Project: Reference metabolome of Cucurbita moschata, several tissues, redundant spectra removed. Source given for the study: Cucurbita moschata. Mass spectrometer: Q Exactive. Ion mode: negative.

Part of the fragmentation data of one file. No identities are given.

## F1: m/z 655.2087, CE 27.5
strong (>30%): 59.0125 295.1032
medium (5-30%): 71.0126 72.9918 85.0282 88.9869 89.0232 91.0025 101.0233 113.0234 119.0339 296.1075
weak (<5%): 115.0393 123.0439 133.0495 153.0918 179.0557 230.8548 253.1077 500.2408 597.6369

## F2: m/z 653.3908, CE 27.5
strong (>30%): 263.1652 653.3918
medium (5-30%): 59.0125 71.0126 85.0284 89.0232 101.0232 113.0234 193.1227 264.1687 389.2184 425.2193 635.3854
weak (<5%): 69.0333 73.0284 78.9579 119.0493 121.0286 128.0345 133.0134 151.0757 152.9951 161.0455 261.1488 491.3390

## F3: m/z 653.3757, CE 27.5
strong (>30%): 231.1599
medium (5-30%): 185.1177 232.1632
weak (<5%): 59.0126 71.0125 78.9579 141.1274 183.1383 211.1335 213.1490

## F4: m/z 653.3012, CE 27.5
strong (>30%): 78.9577 653.3003
medium (5-30%): 148.9999 447.1336
weak (<5%): 205.1591 285.1258 355.1674

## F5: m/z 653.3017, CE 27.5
strong (>30%): 78.9578 653.3011
medium (5-30%): 149.0002 447.1346
weak (<5%): 205.1595 255.2327 285.1263

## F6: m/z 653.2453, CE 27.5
strong (>30%): 135.0441 244.1465 347.1498
medium (5-30%): 57.0332 59.0125 71.0125 85.0283 99.0439 101.0232 125.0234 161.0448 175.0760 176.0833 189.0913 245.1496 259.1702 263.0771 303.1601 305.0878 323.0987 329.1394 509.2022 551.2148 653.2412
weak (<5%): 174.0674 179.0551 270.1270 348.1530

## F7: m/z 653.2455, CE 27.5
strong (>30%): 533.2027 653.2447
medium (5-30%): 59.0125 71.0125 81.0332 83.0127 85.0282 93.0333 115.0752 123.0445 125.0236 139.0753 179.1065 189.0551 195.1021 209.0453 219.1022 223.0971 249.1124 250.1208 265.1080 277.1080 293.1036 307.1185 337.1281 534.2065
weak (<5%): 167.0341 563.2158

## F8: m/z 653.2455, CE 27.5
strong (>30%): 533.2027 653.2447
medium (5-30%): 59.0125 71.0125 81.0332 83.0127 85.0282 93.0333 115.0752 123.0445 125.0236 139.0753 179.1065 189.0551 195.1021 209.0453 219.1022 223.0971 249.1124 250.1208 265.1080 277.1080 293.1036 307.1185 337.1281 534.2065
weak (<5%): 167.0341 563.2158

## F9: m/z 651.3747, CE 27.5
strong (>30%): 59.0125 71.0125 89.0232 101.0232 651.3746
medium (5-30%): 78.9579 83.0127 85.0281 113.0232 119.0339 152.9948 161.0445 179.0552 211.1697 223.2070 439.1972 607.3802
weak (<5%): 55.0174 72.9915 73.0279 95.0124 143.0341 231.1387 277.1453 341.1053 413.2170 427.3200 633.3737

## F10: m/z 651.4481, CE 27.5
strong (>30%): 59.0125
medium (5-30%): 78.9578
weak (<5%): 71.0125 152.9949 591.4238

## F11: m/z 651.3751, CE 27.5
strong (>30%): 59.0126 71.0126 89.0232 651.3748
medium (5-30%): 72.9919 73.0282 78.9577 83.0126 85.0283 101.0232 113.0234 119.0340 161.0446 179.0554 211.1700 277.1449 309.2069 341.1089 439.1974 607.3842
weak (<5%): 107.0492 143.0341 152.9952 193.1590 223.2066 313.2375 314.2420 633.3650

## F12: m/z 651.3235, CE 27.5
strong (>30%): 75.0074 133.0496 549.2914
medium (5-30%): 59.0125 72.9918 550.2945 607.3336
weak (<5%): 71.0126 85.0282 96.9587 101.0229 171.1016 253.1807 269.2127 287.2228 431.2632 449.2750 473.2754 489.2682 491.2874 507.2797 608.3356

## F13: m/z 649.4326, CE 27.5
strong (>30%): 59.0125
medium (5-30%): 589.4117
weak (<5%): 69.9469 71.0126 78.9577 85.0284 101.0234 113.0231 590.4145

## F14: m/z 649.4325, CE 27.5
strong (>30%): 59.0125
medium (5-30%): 78.9577
weak (<5%): 60.0158 101.0237 152.9951 250.1974 255.2324

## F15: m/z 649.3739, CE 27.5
strong (>30%): 161.0236 649.3743
medium (5-30%): 133.0286 134.0369 135.0444 137.0234 631.3635
weak (<5%): 59.0123 139.0394 162.0268 178.0256 179.0348 589.3534 613.3537 632.3631

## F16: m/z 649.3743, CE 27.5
strong (>30%): 161.0235 649.3744
medium (5-30%): 133.0285 134.0365 135.0443 631.3638
weak (<5%): 132.0204 137.0234 139.0388 162.0272 178.0264 179.0341 589.3517 613.3505 632.3678

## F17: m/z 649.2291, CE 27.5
strong (>30%): 121.0285 269.0818 321.1131 397.1439 409.1447 427.1549 445.1657
medium (5-30%): 59.0125 71.0124 73.0283 78.9577 93.0334 101.0231 119.0492 130.0412 131.0492 136.0153 149.0599 152.9948 260.0836 267.1020 278.0951 293.1183 297.1133 367.1344 379.1324 398.1467 446.1691

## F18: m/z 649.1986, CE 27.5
strong (>30%): 59.0125 337.1139
medium (5-30%): 71.0125 73.0282 83.0126 101.0232 113.0232 123.0442 295.1033 338.1175
weak (<5%): 85.0285 89.0232 115.0388 161.0442

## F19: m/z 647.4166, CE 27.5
strong (>30%): 59.0125
medium (5-30%): 71.0125 101.0231 587.4005
weak (<5%): 78.9577 81.9596 83.0127 89.0231 152.9938 176.1243 320.7178 477.8488 486.5922 552.9498 588.4013

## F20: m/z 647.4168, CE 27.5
strong (>30%): 59.0126
medium (5-30%): 71.0124 78.9577 89.0233 101.0232 587.3954
weak (<5%): 119.0335 152.9947 199.8093

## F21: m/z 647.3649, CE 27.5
strong (>30%): 59.0125 71.0126 89.0232 101.0232 647.3651
medium (5-30%): 73.0282 78.9578 83.0127 85.0282 96.9587 113.0234 119.0339 161.0446 179.0555 249.1500 397.1369 485.3122
weak (<5%): 55.0176 57.0332 72.9919 87.0076 95.0127 99.0074 129.0183 143.0338 152.9949 415.1467 486.3140

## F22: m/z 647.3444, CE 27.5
strong (>30%): 221.1542 236.1052 436.1740 437.1808
medium (5-30%): 59.0126 71.0126 89.0232 101.0233 220.1465 241.0871 257.1176 275.1291 293.1760 331.2499 353.2311 603.3547 647.3399
weak (<5%): 85.0283 113.0233 119.0340 179.0684 192.1147 209.0790 249.1864 397.1357 438.1847 467.2822 604.3575

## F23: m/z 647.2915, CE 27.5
strong (>30%): 59.0125 71.0126 85.0283 101.0232 113.0235 543.2812 561.2919
medium (5-30%): 72.9918 73.0283 83.0127 87.0075 89.0232 95.0125 96.9591 99.0075 119.0336 143.0338 161.0448 179.0549 191.0187 201.1124 209.0292 209.1176 287.1390 399.2404 544.2859 562.2939 603.2988

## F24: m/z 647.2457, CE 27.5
strong (>30%): 137.0234 164.0344 647.2455
medium (5-30%): 71.0125 85.0282 93.0333 108.0203 123.0441 178.0501 197.1289 215.1397 281.0668 306.1582 321.1818 347.1608 629.2351
weak (<5%): 59.0125 101.0230 109.0284 113.0232 128.0340 136.0152 177.0420 192.0663 299.0192 305.1505 365.1714 519.1140

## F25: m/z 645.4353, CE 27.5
strong (>30%): 201.1125 223.0949 311.2227 333.2046
medium (5-30%): 125.0960 127.1118 141.0911 171.1019 183.0995 193.0840 222.0871 227.0903 241.0925 263.1267 312.2260 315.1945 334.2081 377.1940 645.4292
weak (<5%): 93.0336 127.0755 165.0902 181.0840 195.1000 267.0847 275.2019 278.1126 293.2117

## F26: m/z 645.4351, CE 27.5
strong (>30%): 313.2385
medium (5-30%): 78.9578 197.1174 233.1159 295.2277 309.2073 314.2423 331.1907 335.2197 645.4362
weak (<5%): 59.0124 71.0488 95.0489 97.0646 99.0806 111.0805 141.1274 152.9950 171.1017 199.1341 215.1060 219.0998 291.1976 311.2235 313.1786 333.2046 379.2110 547.3466

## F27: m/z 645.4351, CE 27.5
strong (>30%): 233.1155 311.2226
medium (5-30%): 171.1019 197.1173 211.1333 215.1048 293.2123 312.2264 333.2042 645.4348
weak (<5%): 78.9578 113.0961 129.0911 147.1171 165.1276 169.1225 181.1229 199.1335 234.1193 445.2446

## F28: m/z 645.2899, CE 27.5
strong (>30%): 78.9578 152.9950 329.2332 645.2891
medium (5-30%): 96.9686 171.1019 211.1335 229.1443 241.0117 465.2246
weak (<5%): 59.0124 99.0805 127.1118 128.0345 129.0912 167.1428 169.1226 181.1228 183.1381 193.1228 199.1331 293.2130 306.0765 311.2245 315.0491 327.2163 330.2365 483.2370

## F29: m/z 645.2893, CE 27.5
strong (>30%): 78.9578 152.9949 211.1334 329.2332 645.2891
medium (5-30%): 96.9684 99.0804 171.1018 183.1383 229.1440 241.0117
weak (<5%): 69.9988 125.0965 127.1116 139.1114 155.1434 167.1439 171.0054 193.1233 209.1174 212.1370 223.0006 230.1483 259.0225 293.2126 311.2228 315.0487 330.2370

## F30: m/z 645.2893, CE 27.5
strong (>30%): 78.9578 152.9949 211.1335 329.2332 645.2890
medium (5-30%): 96.9684 99.0805 171.1017 183.1382 229.1442 241.0114
weak (<5%): 83.0490 125.0959 127.1118 139.1116 167.1430 171.0047 193.1224 209.1178 212.1373 223.0004 230.1472 259.0227 293.2127 311.2221 315.0486 330.2372 483.2375

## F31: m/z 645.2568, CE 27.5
strong (>30%): 478.1980
medium (5-30%): 122.0600 136.0759 152.0707 162.0916 180.0657 281.1294 297.1243 450.2042 479.2014
weak (<5%): 59.0125 80.0493 106.0651 108.0445 132.0445 134.0602 206.0814 239.1187 253.0975 267.1139 269.1294 285.1243 313.1190

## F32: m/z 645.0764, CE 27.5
strong (>30%): 96.9589
weak (<5%): 79.9561

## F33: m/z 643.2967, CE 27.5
strong (>30%): 135.0442 438.2256 643.2960
medium (5-30%): 59.0125 71.0125 73.0281 85.0282 96.9590 101.0231 133.0495 189.0915 191.0189 276.1728 291.1967 453.2498 584.2824 599.3073 625.2921
weak (<5%): 61.9870 78.9579 83.0126 89.0232 111.0078 171.1020 175.0760 197.1176 209.1173 439.2309

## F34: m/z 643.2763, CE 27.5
strong (>30%): 96.9589 488.1827
medium (5-30%): 85.0282 136.0757 188.0710 197.1178 209.1177 253.0967 295.1084 307.1086 444.1927 489.1870 520.2086
weak (<5%): 59.0125 71.0125 78.9576 79.9560 80.0492 122.0602 134.0603 152.0708 180.0655 227.1309 279.1143 445.1966 521.2133 611.2535 643.2752

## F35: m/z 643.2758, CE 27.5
strong (>30%): 78.9578 152.9950 643.2719
medium (5-30%): 96.9685 121.0286 131.0495 171.1021 183.1379 197.1177 211.1333 241.0116 327.2179 463.1697 481.2207 493.1895 581.2192
weak (<5%): 85.0282 130.0410 135.0438 147.0442 149.0596 199.1332 229.1447 431.1495 503.1880 582.2177 595.2291 611.2266

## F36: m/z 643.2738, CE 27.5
strong (>30%): 78.9578 152.9949 327.2176 643.2733
medium (5-30%): 96.9684 171.1018 183.1380 211.1333 229.1440 241.0116
weak (<5%): 57.0334 85.0283 95.0490 96.9587 97.0648 127.1119 150.9792 155.1069 209.1178 221.1181 223.0007 239.1285 259.0251 291.1960 315.0473 328.2212 481.2214 488.2095

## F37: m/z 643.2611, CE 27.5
strong (>30%): 437.2177
medium (5-30%): 59.0125 71.0125 85.0281 89.0232 101.0232 113.0233 122.0362 135.0442 275.1650 438.2213 643.2617
weak (<5%): 80.9637 83.0124 119.0338 136.0513 148.0517 189.0914 481.2090 599.2675

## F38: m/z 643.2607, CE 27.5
strong (>30%): 135.0442 275.1650
medium (5-30%): 122.0363 174.0679 245.1543 257.1544 274.1575 276.1685 437.2177
weak (<5%): 71.0125 136.0527 148.0519 175.0754 189.0911 242.1311 438.2205

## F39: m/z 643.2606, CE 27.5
strong (>30%): 59.0125 122.0362 437.2177 643.2597
medium (5-30%): 71.0126 80.9639 85.0281 89.0232 101.0233 113.0234 119.0337 135.0443 151.0031 178.9971 189.0913 275.1650 436.2108 438.2227 599.2674
weak (<5%): 83.0124 107.0125 111.0074 148.0524 169.0134 225.0067 257.1537 271.0224 299.0182

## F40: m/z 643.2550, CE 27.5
strong (>30%): 78.9578 131.0493 152.9951 268.0738 313.1075 401.1394 463.1756 493.1875 595.2346
medium (5-30%): 121.0285 126.9943 130.0414 149.0599 197.1180 241.0103 253.0873 254.0588 269.0814 281.0826 282.0903 327.2173 371.1296 402.1415 431.1499 445.1682 533.1960 581.2172 611.2265

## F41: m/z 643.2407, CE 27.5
strong (>30%): 257.1293 301.1193 341.1140
medium (5-30%): 122.0601 132.0445 136.0757 152.0707 176.0345 214.1233 229.0977 241.0978 242.1057 258.1324 302.1224
weak (<5%): 59.0125 85.0282 120.0445 121.0527 134.0601 144.0447 162.0550 171.1169 188.0346 227.0822 230.1184 342.1166 599.2468

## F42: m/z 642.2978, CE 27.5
strong (>30%): 61.9870

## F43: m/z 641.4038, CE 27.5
strong (>30%): 291.1967 309.2072 313.1786 641.4035
medium (5-30%): 71.0489 121.1012 125.0962 137.0963 171.1019 185.1175 245.1909 251.1650 310.2109 314.1819 331.1891 375.1787
weak (<5%): 57.0331 59.0126 78.9577 93.0334 96.9590 97.0648 147.0806 197.1178 205.0842 207.1002 284.1399 292.2008

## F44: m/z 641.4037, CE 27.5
strong (>30%): 197.1176 233.1155 309.2070
medium (5-30%): 111.0804 147.1165 165.1278 169.1226 211.1335 215.1049 219.1000 234.1189 291.1965 310.2109 331.1894 641.4054
weak (<5%): 198.1212 199.1332 263.2014 265.1811 313.1778 431.2274 445.2433

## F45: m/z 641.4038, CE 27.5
strong (>30%): 309.2071
medium (5-30%): 78.9577 152.9949 197.1176 219.0999 245.1154 251.1651 291.1964 310.2100 313.1761 331.1878 641.4016
weak (<5%): 71.0490 97.0284 97.0648 109.0650 111.0807 137.0955 151.0750 171.1017 193.0836 209.1535 211.1334 245.1907 287.1643 331.1515

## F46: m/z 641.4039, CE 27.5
strong (>30%): 291.1967 309.2071 313.1785 641.4028
medium (5-30%): 71.0490 121.1012 125.0958 137.0960 171.1018 185.1176 245.1907 251.1649 310.2102 314.1818 331.1888
weak (<5%): 57.0331 93.0333 97.0647 107.0489 123.0807 147.0802 207.1000 237.1498 255.1372 292.2001 332.1940 375.1779

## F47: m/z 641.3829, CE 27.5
strong (>30%): 78.9578 194.9370 343.0113
medium (5-30%): 51.0498 136.9310 152.9264 152.9948 178.9417 196.9528 250.9643 255.2322 268.9742 282.9888 325.0003 375.1637 521.2197 641.3824
weak (<5%): 59.0125 65.9381 139.9251 208.2431 210.9868 214.2468

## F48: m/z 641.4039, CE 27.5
strong (>30%): 273.1473
medium (5-30%): 205.1592 251.1652 255.1366 274.1513 309.2073
weak (<5%): 69.0333 195.1387 217.1206 223.1703 233.1544 291.1455 310.2093 331.1897 641.4006

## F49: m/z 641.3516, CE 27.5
strong (>30%): 95.0490 279.0687 325.1841 572.2795 604.2704 641.3508
medium (5-30%): 59.0125 71.0124 103.9191 104.9270 195.1384 197.0271 205.1228 223.1335 277.0527 280.0717 293.0481 293.2124 295.0633 311.0588 326.1880 380.1284 417.2109 503.2086 554.2667 573.2836 586.2596 605.2757

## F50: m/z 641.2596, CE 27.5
strong (>30%): 78.9578 152.9949 641.2575
medium (5-30%): 59.0126 96.9590 96.9685 135.0440 147.0443 225.1496 237.1484 241.0113 325.2024 479.2050 579.2045
weak (<5%): 71.0125 83.0489 93.0335 109.0645 119.0493 121.0285 131.0493 171.0057 171.1022 201.1125 223.0002 289.1809 611.2289 623.2350

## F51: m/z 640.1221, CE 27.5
strong (>30%): 96.9589
weak (<5%): 79.9561
